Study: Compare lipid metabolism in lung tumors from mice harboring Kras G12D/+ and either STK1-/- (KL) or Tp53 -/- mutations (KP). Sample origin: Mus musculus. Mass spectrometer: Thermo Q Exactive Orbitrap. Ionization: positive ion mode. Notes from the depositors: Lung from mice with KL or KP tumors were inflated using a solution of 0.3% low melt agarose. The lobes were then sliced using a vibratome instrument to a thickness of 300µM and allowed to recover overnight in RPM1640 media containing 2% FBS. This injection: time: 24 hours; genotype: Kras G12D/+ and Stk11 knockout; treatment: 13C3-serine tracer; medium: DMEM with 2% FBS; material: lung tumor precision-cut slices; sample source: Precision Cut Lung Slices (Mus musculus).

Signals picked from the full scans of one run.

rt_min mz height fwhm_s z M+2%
15.82 903.783 1.1e6 6 - -
15.82 955.806 8.2e5 6 - -
15.83 933.822 2.2e6 18 - -
15.83 937.835 2.0e6 24 - -
15.83 892.837 1.4e6 17 - -
15.83 863.754 6.4e5 8 - -
15.84 929.748 2.4e6 25 - -
15.84 709.617 2.2e6 7 - -
15.85 999.812 4.7e6 18 - -
15.85 1788.500 6.1e5 11 - -
15.86 887.820 6.8e6 22 1 60
15.86 883.806 6.3e6 14 - -
15.86 934.824 2.4e6 30 - -
15.86 891.833 2.1e6 14 - -
15.86 943.714 1.8e6 18 - -
15.86 894.844 1.6e6 13 - -
15.86 714.603 1.0e6 8 1 -
15.86 941.871 8.3e5 14 - -
15.86 965.811 6.2e5 13 - -
15.87 882.804 4.7e6 12 - -
15.87 935.828 3.0e6 30 1 -
15.87 893.841 1.5e6 15 - -
15.87 939.842 1.4e6 21 - -
15.87 936.766 1.2e6 9 - -
15.87 810.718 9.6e5 8 1 -
15.87 625.519 9.0e5 21 - -
15.87 932.845 4.8e6 23 - -
15.87 580.529 1.4e6 13 1 -
15.87 896.851 1.4e6 17 - -
15.87 956.808 1.3e6 24 - -
15.87 938.838 1.0e6 21 - -
15.88 880.796 6.7e6 16 - -
15.88 824.655 2.0e6 8 1 22
15.88 860.733 9.8e5 12 1 -
15.88 1001.756 9.4e5 12 1 -
15.88 939.862 6.8e5 6 - -
15.88 1048.832 6.5e5 16 - -
15.88 1710.532 6.2e5 28 - -
15.90 758.629 1.7e6 8 - -
15.90 944.718 1.4e6 18 1 -
15.90 841.729 6.7e5 4 - -
15.92 887.751 9.1e5 8 - -
15.92 1708.524 6.4e5 20 1 -
15.93 759.633 1.1e6 6 - -
15.94 836.734 9.7e5 5 - -
15.94 963.811 9.3e5 20 1 -
15.94 886.751 1.1e6 11 - -
15.94 1030.880 8.6e5 22 - -
15.94 960.765 7.9e5 12 1 -
15.95 934.850 8.5e5 23 - -
15.95 964.869 6.6e5 16 - -
15.97 1706.517 9.7e5 7 - -
15.99 952.833 3.4e6 33 1 -
15.99 940.868 7.4e5 15 - -
15.99 1007.878 7.3e5 17 - -
16.00 912.765 1.6e6 16 - -
16.00 933.787 1.4e6 11 - -
16.00 960.801 1.4e6 21 1 34
16.00 1031.883 9.0e5 14 - -
16.00 755.667 8.1e5 12 - -
16.00 864.792 7.2e5 12 - -
16.00 934.784 1.5e6 25 1 -
16.00 932.774 8.2e5 5 - -
16.01 720.650 2.7e6 8 1 14
16.01 933.848 2.3e6 20 - -
16.01 752.719 1.4e6 25 - -
16.01 834.720 1.1e6 9 1 -
16.04 864.765 1.9e6 10 - -
16.04 680.634 1.5e6 14 - -
16.04 866.798 8.1e5 17 - -
16.04 685.612 7.2e5 10 - -
16.05 887.789 5.3e6 21 - -
16.05 734.629 1.3e6 13 1 -
16.06 728.634 1.2e6 6 - -
16.06 804.743 1.0e6 13 - -
16.07 681.637 6.5e5 17 - -
16.07 889.796 6.5e6 20 1 22
16.07 888.791 2.0e6 21 - -
16.07 666.676 1.4e6 7 - -
16.08 857.768 1.8e6 11 1 -
16.08 667.679 1.0e6 7 - -
16.09 1680.511 1.9e6 14 - -
16.09 868.776 8.8e5 17 - -
16.09 937.768 7.6e5 13 - -
16.09 912.795 7.0e5 6 - -
16.09 729.637 6.2e5 8 - -
16.10 668.682 1.3e6 5 - -
16.10 1684.464 1.1e6 12 - -
16.10 881.881 1.0e6 11 - -
16.10 880.877 9.7e5 15 - -
16.10 910.749 7.0e5 17 - -
16.11 976.834 5.4e6 25 - -
16.11 858.742 3.7e6 19 - -
16.11 744.592 3.5e6 7 1 18
16.11 727.565 3.4e6 6 1 -
16.11 699.595 2.4e6 7 1 -
16.11 577.509 7.6e5 11 - -
16.12 873.853 6.8e6 17 - -
16.12 878.871 2.1e6 15 - -
16.12 863.785 9.4e5 16 - -
